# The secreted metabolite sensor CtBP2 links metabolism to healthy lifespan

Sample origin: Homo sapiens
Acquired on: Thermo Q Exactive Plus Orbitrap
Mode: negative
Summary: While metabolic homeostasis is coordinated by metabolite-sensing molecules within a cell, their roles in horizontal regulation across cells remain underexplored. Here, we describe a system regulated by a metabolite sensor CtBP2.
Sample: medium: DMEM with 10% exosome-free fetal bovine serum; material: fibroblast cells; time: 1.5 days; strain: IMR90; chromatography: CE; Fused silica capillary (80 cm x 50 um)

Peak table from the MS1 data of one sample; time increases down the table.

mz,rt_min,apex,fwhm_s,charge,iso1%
708.063,5.34,9.3e3,3,-,-
741.071,5.34,9.1e3,4,3,161
75.562,5.35,1.6e4,6,-,-
991.492,5.35,1.2e4,4,-,-
991.893,5.35,6.9e3,3,-,-
992.094,5.35,6.4e3,5,-,-
825.907,5.35,5.6e3,2,3,86
221.060,5.36,3.5e5,3,1,7
319.037,5.36,1.3e5,6,1,9
417.014,5.36,3.8e4,6,1,9
612.967,5.36,1.9e4,6,1,9
514.990,5.36,1.5e4,6,-,-
341.146,5.36,1.4e4,6,1,16
158.925,5.36,9.8e3,29,-,-
710.944,5.36,9.4e3,6,-,-
134.028,5.36,7.8e3,6,-,-
403.139,5.36,1.3e4,2,1,15
361.135,5.36,6.6e3,3,-,-
239.077,5.36,6.2e3,2,-,-
363.151,5.36,5.3e3,4,-,-
284.125,5.37,7.6e3,9,-,-
277.033,5.37,6.3e3,3,-,-
614.241,5.39,1.1e4,4,1,28
155.002,5.41,1.2e4,29,-,-
292.923,5.42,1.2e5,30,-,-
390.900,5.42,5.5e4,23,-,-
176.936,5.42,3.5e4,3,-,-
96.960,5.42,2.7e4,3,-,-
76.970,5.42,1.6e4,4,-,-
96.971,5.42,5.3e3,9,-,-
98.974,5.43,6.7e3,5,-,-
455.118,5.43,1.5e4,5,-,-
94.981,5.44,4.5e4,9,-,-
357.141,5.44,4.4e4,5,1,15
553.095,5.44,5.4e3,5,-,-
75.562,5.45,1.6e4,6,-,-
76.970,5.47,1.5e4,3,-,-
671.262,5.47,1.5e4,3,1,29
243.098,5.47,5.8e3,5,-,-
657.247,5.49,1.1e4,3,1,18
